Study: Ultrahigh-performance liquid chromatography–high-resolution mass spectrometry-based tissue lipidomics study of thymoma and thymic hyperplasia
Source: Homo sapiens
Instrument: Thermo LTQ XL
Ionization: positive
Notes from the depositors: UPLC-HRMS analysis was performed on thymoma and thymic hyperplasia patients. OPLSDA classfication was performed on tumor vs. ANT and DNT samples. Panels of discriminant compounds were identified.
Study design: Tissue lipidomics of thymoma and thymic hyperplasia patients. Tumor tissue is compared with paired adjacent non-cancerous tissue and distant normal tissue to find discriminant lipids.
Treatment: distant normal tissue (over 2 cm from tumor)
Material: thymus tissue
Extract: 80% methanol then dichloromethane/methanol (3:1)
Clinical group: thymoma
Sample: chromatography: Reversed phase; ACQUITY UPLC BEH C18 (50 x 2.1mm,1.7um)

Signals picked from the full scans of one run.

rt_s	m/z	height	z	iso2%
854	932.789	4.0e3	-	-
854	518.455	3.9e3	-	-
854	998.799	3.4e3	-	-
854	203.052	3.2e3	-	-
855	918.736	1.6e4	-	-
855	813.603	8.1e3	-	-
855	739.625	6.7e3	-	-
855	846.678	4.9e3	1	-
855	893.723	4.0e3	1	-
856	814.715	1.8e4	1	-
856	716.637	1.7e4	1	-
856	688.607	1.6e4	1	-
856	813.626	1.3e4	1	-
856	494.564	8.7e3	-	-
856	813.560	6.2e3	1	-
856	814.766	5.9e3	-	-
856	845.703	5.7e3	-	-
856	614.596	4.2e3	-	-
856	1017.624	3.4e3	-	-
857	835.663	5.9e4	1	7
857	883.644	3.5e4	1	14
857	814.663	2.0e4	1	-
857	203.423	9.3e3	-	-
857	951.632	8.0e3	1	-
857	826.161	7.0e3	2	-
857	112.050	4.4e3	-	-
857	152.070	4.1e3	-	-
857	814.810	3.7e3	-	-
858	972.730	1.9e4	1	31
858	738.622	1.2e4	-	-
858	919.739	9.8e3	-	-
858	198.657	7.6e3	-	-
858	836.692	4.9e3	-	-
858	851.638	4.9e3	-	-
858	203.674	4.6e3	-	-
858	228.195	4.3e3	-	-
858	958.805	3.5e3	-	-
859	732.588	6.9e3	1	-
859	783.652	3.7e3	-	-
860	790.631	6.5e4	1	13
860	812.654	7.9e3	2	-
860	808.663	7.0e3	-	-
860	787.541	6.2e3	-	-
860	780.633	5.9e3	-	-
860	820.663	5.5e3	-	-
860	794.632	5.2e3	-	-
860	338.341	4.3e3	-	-
861	816.644	3.4e4	1	19
861	787.710	2.8e4	-	-
861	787.619	1.7e4	1	-
861	196.772	1.3e4	-	-
861	813.155	1.1e4	-	-
861	788.726	9.6e3	-	-
861	787.581	8.2e3	-	-
861	842.661	7.5e3	-	-
861	787.467	5.7e3	3	-
861	794.648	5.4e3	-	-
862	857.629	4.3e4	1	15
862	632.632	1.4e4	1	-
862	799.644	9.0e3	2	-
862	198.662	7.5e3	-	-
862	925.616	7.1e3	1	-
862	197.170	5.5e3	-	-
862	788.780	5.4e3	-	-
862	787.432	4.5e3	3	-
862	965.756	4.2e3	-	-
862	788.806	3.9e3	-	-
862	174.112	3.4e3	-	-
862	265.195	3.2e3	-	-
863	809.648	6.6e4	1	9
863	946.716	4.5e4	1	17
863	196.920	1.2e4	-	-
863	984.746	5.2e3	-	-
863	788.761	5.0e3	-	-
863	429.227	4.8e3	-	-
863	968.749	4.7e3	-	-
863	618.085	3.9e3	-	-
864	691.669	2.1e4	1	-
864	639.638	1.1e4	1	-
864	886.582	5.1e3	-	-
864	791.655	4.9e3	-	-
864	668.593	3.3e3	-	-
864	241.441	3.2e3	-	-
865	944.752	3.2e4	1	-
865	787.719	2.0e4	-	-
865	196.773	1.2e4	-	-
865	874.710	7.4e3	1	-
865	825.620	4.7e3	-	-
865	218.138	4.7e3	-	-
866	606.616	6.0e4	1	8
866	788.712	1.4e4	-	-
866	102.129	3.6e3	-	-
866	139.049	3.3e3	-	-
867	665.653	2.0e4	1	-
867	726.622	5.7e3	-	-
867	654.564	5.3e3	1	-
867	712.606	3.6e3	-	-
867	682.485	3.2e3	-	-
868	834.678	5.8e3	-	-
869	470.419	5.5e3	-	-
